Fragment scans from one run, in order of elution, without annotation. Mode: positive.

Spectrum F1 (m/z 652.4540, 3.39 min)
133.084 100 / 494.329 29 / 557.135 24 / 635.387 22 / 483.388 21 / 89.063 19 / 177.112 19 / 365.344 19 / 509.813 17 / 541.632 17

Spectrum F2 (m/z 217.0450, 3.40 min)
133.929 100 / 137.988 61 / 96.960 58 / 159.994 28 / 92.901 24 / 178.007 19 / 141.004 18 / 175.998 17 / 201.042 14 / 128.949 12

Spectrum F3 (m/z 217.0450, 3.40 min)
133.926 100 / 178.008 65 / 96.961 63 / 137.988 57 / 201.041 38 / 178.017 31 / 134.930 22 / 135.926 20 / 141.013 20 / 156.971 16

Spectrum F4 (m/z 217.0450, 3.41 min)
133.927 100 / 96.964 51 / 96.958 20 / 178.010 19 / 137.981 15 / 196.006 14 / 202.042 14 / 201.048 14 / 106.993 13 / 141.006 13

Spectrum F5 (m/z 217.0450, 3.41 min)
96.961 100 / 178.013 63 / 133.927 59 / 135.925 46 / 134.929 18 / 92.899 18 / 156.972 16 / 94.964 16 / 201.043 16 / 160.001 14

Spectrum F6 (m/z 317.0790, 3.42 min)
233.901 100 / 161.924 77 / 234.908 50 / 279.903 42 / 188.905 40 / 189.910 39 / 222.946 34 / 156.896 34 / 172.862 31 / 258.944 31

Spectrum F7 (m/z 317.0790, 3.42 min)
234.909 100 / 188.906 75 / 161.921 71 / 206.914 57 / 279.095 57 / 277.073 48 / 233.900 38 / 189.914 38 / 233.920 33 / 261.971 32

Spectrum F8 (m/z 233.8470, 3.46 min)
195.930 100 / 194.952 48 / 176.954 39 / 194.967 20 / 150.965 11 / 102.048 9 / 195.024 9 / 193.932 7 / 124.961 7 / 113.939 6

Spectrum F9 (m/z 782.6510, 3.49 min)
184.072 100 / 63.053 15 / 291.274 13 / 86.099 12 / 649.883 12 / 527.562 11 / 340.844 11 / 393.712 11 / 529.111 11 / 254.816 10

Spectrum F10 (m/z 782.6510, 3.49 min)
184.071 100 / 382.163 10 / 569.443 9 / 185.076 8 / 607.753 7 / 586.883 7 / 591.270 7 / 201.120 6 / 608.621 6 / 591.302 5

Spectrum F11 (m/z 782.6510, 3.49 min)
184.071 100 / 597.731 15 / 125.003 14 / 185.076 12 / 739.783 12 / 638.211 11 / 600.499 10 / 650.996 9 / 751.096 8 / 522.799 8

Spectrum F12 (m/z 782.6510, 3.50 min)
184.074 100 / 133.089 14 / 125.000 11 / 628.880 9 / 86.098 7 / 714.099 6 / 502.323 6 / 560.076 6 / 654.405 6 / 539.358 5

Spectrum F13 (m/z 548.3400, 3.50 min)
89.061 100 / 482.457 69 / 378.446 62 / 343.970 48 / 444.726 47 / 481.883 44 / 177.111 40 / 488.718 39 / 535.804 37 / 419.667 36

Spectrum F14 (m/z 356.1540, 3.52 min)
289.036 100 / 291.034 25 / 283.170 23 / 319.037 23 / 160.989 22 / 271.026 20 / 89.056 17 / 317.024 15 / 73.029 12 / 133.085 11

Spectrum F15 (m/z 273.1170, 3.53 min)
188.901 100 / 259.076 94 / 190.945 53 / 215.080 42 / 235.012 41 / 234.915 31 / 188.981 23 / 206.919 19 / 144.964 16 / 194.965 16

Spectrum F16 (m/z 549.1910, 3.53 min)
259.075 100 / 197.039 17 / 215.082 16 / 215.052 11 / 171.057 9 / 396.994 8 / 409.305 7 / 260.072 7 / 420.951 5 / 413.765 5

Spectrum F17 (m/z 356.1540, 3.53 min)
289.032 100 / 89.061 30 / 271.025 29 / 317.035 23 / 133.086 18 / 160.992 18 / 290.033 15 / 319.055 15 / 188.988 15 / 273.808 14

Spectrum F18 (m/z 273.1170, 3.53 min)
188.910 100 / 234.910 78 / 190.946 73 / 234.005 27 / 175.918 23 / 259.077 20 / 192.952 18 / 188.000 17 / 234.930 17 / 206.911 15

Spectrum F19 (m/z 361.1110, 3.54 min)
219.036 100 / 291.043 95 / 208.932 68 / 233.890 59 / 278.894 57 / 347.047 56 / 192.976 56 / 193.928 50 / 206.062 45 / 320.826 45

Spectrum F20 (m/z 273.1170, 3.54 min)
188.904 100 / 234.910 60 / 206.913 50 / 189.919 22 / 172.935 21 / 235.169 18 / 259.069 17 / 234.003 16 / 192.933 14 / 144.919 14

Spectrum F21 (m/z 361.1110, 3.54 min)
229.912 100 / 247.894 67 / 347.044 62 / 291.036 59 / 292.044 55 / 206.914 52 / 244.817 52 / 283.860 52 / 216.982 50 / 322.172 46

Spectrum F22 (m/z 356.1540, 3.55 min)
340.247 100 / 318.893 84 / 289.031 65 / 286.885 49 / 254.869 47 / 258.874 47 / 160.995 38 / 227.072 36 / 164.875 35 / 273.874 35

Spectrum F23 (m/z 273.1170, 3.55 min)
190.942 100 / 188.904 81 / 234.913 58 / 259.077 52 / 214.904 34 / 193.920 27 / 206.911 25 / 206.923 21 / 194.013 20 / 160.906 20

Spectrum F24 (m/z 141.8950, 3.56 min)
102.013 100 / 60.985 16 / 120.024 13 / 103.955 9

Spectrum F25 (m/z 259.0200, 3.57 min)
133.002 100 / 160.911 25 / 215.084 24 / 171.060 23 / 100.025 21 / 137.963 15 / 178.924 13 / 220.113 12 / 134.003 11 / 219.059 11

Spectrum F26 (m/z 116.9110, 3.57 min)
92.051 100 / 61.013 79 / 77.034 78 / 91.050 66

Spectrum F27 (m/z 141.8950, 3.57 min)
102.012 100 / 60.986 19 / 120.023 11 / 103.955 8 / 103.015 4

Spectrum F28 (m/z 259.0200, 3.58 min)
133.000 100 / 215.081 18 / 104.974 18 / 177.035 14 / 160.913 13 / 219.955 12 / 217.967 11 / 199.906 10 / 204.946 10 / 218.933 10

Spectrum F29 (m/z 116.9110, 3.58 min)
116.020 100 / 117.066 75 / 116.054 53

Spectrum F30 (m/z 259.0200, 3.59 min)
133.000 100 / 178.919 29 / 153.050 27 / 200.905 26 / 215.090 24 / 160.910 24 / 216.901 24 / 171.064 24 / 221.121 20 / 143.030 19

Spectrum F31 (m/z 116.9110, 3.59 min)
59.077 100 / 60.074 96 / 77.039 60

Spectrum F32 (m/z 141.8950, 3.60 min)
102.013 100 / 60.988 17 / 103.957 12 / 120.024 9

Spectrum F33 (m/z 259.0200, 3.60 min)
133.000 100 / 238.901 23 / 189.039 21 / 135.000 20 / 216.899 19 / 179.966 18 / 100.022 17 / 160.914 15 / 200.911 15 / 152.940 14

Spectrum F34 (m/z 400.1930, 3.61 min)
133.086 100 / 327.203 94 / 89.059 77 / 177.110 55 / 327.188 43 / 355.188 34 / 283.171 29 / 73.026 26 / 290.300 20 / 322.175 17

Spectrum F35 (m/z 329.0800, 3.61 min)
246.862 100 / 195.929 88 / 288.026 82 / 197.925 77 / 254.863 54 / 202.868 41 / 96.090 39 / 172.864 31 / 226.848 31 / 252.878 29

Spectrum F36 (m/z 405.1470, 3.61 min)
368.236 100 / 327.208 49 / 325.191 21 / 391.012 13 / 279.079 9 / 317.101 9 / 343.109 9 / 348.879 9 / 390.097 9 / 208.992 9

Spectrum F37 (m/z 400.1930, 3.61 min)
327.198 100 / 133.086 100 / 89.060 34 / 249.133 22 / 359.951 18 / 355.190 18 / 177.110 18 / 340.237 17 / 274.863 17 / 318.857 15

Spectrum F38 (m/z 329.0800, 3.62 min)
246.859 100 / 195.931 81 / 250.958 70 / 232.914 59 / 291.022 52 / 249.064 43 / 250.924 35 / 202.869 35 / 206.915 34 / 229.038 33

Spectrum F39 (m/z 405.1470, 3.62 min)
327.211 100 / 368.232 89 / 368.250 37 / 81.065 34 / 405.142 34 / 323.219 32 / 245.025 30 / 367.067 28 / 325.193 28 / 386.252 25

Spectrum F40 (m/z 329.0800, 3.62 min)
195.930 100 / 246.863 53 / 172.861 52 / 249.927 45 / 176.124 42 / 254.928 36 / 197.930 35 / 290.033 34 / 202.875 30 / 125.101 30

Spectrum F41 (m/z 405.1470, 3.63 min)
368.238 100 / 278.892 32 / 255.109 24 / 303.180 23 / 326.809 17 / 367.062 16 / 322.883 15 / 341.192 13 / 367.210 12 / 372.984 11

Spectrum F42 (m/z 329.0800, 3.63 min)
197.927 100 / 202.868 83 / 195.936 77 / 246.859 64 / 172.858 61 / 246.873 54 / 292.924 38 / 254.938 36 / 247.893 32 / 271.133 29

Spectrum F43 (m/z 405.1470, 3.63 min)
368.239 100 / 327.206 34 / 292.339 18 / 249.866 17 / 365.192 12 / 336.899 11 / 301.874 10 / 320.886 10 / 322.882 9 / 323.200 9

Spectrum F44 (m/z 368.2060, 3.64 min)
327.077 100 / 54.931 39 / 241.047 36 / 282.980 35 / 327.200 28 / 107.846 28 / 328.075 22 / 152.842 21 / 167.870 21 / 309.057 20

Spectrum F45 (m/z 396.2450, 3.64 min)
356.232 100 / 244.113 64 / 355.194 54 / 349.060 41 / 371.713 41 / 307.117 33 / 353.180 32 / 194.150 31 / 350.060 27 / 193.009 26

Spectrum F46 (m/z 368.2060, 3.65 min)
327.074 100 / 326.204 50 / 326.983 44 / 286.179 41 / 232.912 38 / 292.926 32 / 328.091 27 / 310.930 26 / 249.959 24 / 266.991 24

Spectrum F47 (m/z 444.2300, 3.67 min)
89.061 100 / 133.085 78 / 73.029 38 / 177.113 37 / 371.233 30 / 399.221 29 / 371.217 27 / 327.196 24 / 372.231 23 / 295.933 20

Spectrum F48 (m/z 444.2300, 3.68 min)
371.227 100 / 73.029 78 / 89.060 59 / 177.115 50 / 133.083 50 / 133.091 35 / 283.173 30 / 240.076 26 / 395.997 26 / 195.123 20

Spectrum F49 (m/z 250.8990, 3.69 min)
192.990 100 / 191.012 97 / 211.004 44 / 209.013 34 / 142.908 30 / 157.005 28 / 194.975 27 / 133.000 23 / 126.047 22 / 201.044 21

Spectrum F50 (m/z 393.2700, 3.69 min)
355.251 100 / 302.923 97 / 266.001 72 / 311.174 65 / 313.191 61 / 268.941 51 / 349.052 48 / 264.937 44 / 322.896 43 / 246.838 41

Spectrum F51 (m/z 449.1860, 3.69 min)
410.257 100 / 368.985 77 / 362.772 48 / 359.932 42 / 370.994 42 / 358.362 36 / 320.897 34 / 366.922 34 / 331.388 29 / 340.823 29

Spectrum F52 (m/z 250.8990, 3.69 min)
192.990 100 / 150.909 87 / 191.019 42 / 209.072 36 / 207.022 31 / 209.041 30 / 191.004 25 / 194.979 25 / 208.943 24 / 142.905 23

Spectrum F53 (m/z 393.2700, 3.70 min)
306.853 100 / 292.922 64 / 239.010 64 / 354.221 57 / 334.941 52 / 348.134 50 / 308.966 48 / 353.186 43 / 276.889 42 / 314.143 42

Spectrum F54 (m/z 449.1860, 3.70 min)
449.192 100 / 366.924 40 / 264.036 39 / 209.002 38 / 316.984 34 / 368.992 33 / 385.139 24 / 358.010 21 / 318.849 20 / 328.809 19

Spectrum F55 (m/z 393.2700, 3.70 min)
338.929 100 / 352.994 73 / 259.070 63 / 354.221 60 / 349.056 59 / 249.927 52 / 380.883 42 / 362.206 39 / 313.194 36 / 206.922 32

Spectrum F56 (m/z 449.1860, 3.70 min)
368.983 100 / 410.253 20 / 366.926 20 / 449.189 19 / 348.845 19 / 376.066 18 / 279.796 16 / 307.819 16 / 210.146 16 / 203.975 15

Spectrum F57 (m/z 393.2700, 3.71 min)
354.220 100 / 224.054 86 / 338.948 77 / 356.240 73 / 349.198 67 / 313.197 64 / 349.067 58 / 355.219 56 / 351.125 53 / 255.253 51

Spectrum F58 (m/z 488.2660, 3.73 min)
488.270 100 / 415.253 86 / 89.061 55 / 73.027 49 / 133.083 41 / 443.241 23 / 416.250 21 / 239.149 20 / 177.111 18 / 205.105 16

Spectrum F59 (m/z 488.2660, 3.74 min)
133.086 100 / 415.254 59 / 488.268 41 / 89.060 40 / 73.027 33 / 177.111 32 / 443.240 25 / 192.021 14 / 407.324 14 / 371.227 13

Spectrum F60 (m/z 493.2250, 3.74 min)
493.225 100 / 429.195 15 / 178.130 9 / 393.328 9 / 345.191 5 / 452.293 5 / 324.911 5 / 342.042 5 / 454.338 5 / 369.883 5

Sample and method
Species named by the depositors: Lecanicillium psalliotae
MS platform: Xevo TQ MS
Strain: H35
Dataset: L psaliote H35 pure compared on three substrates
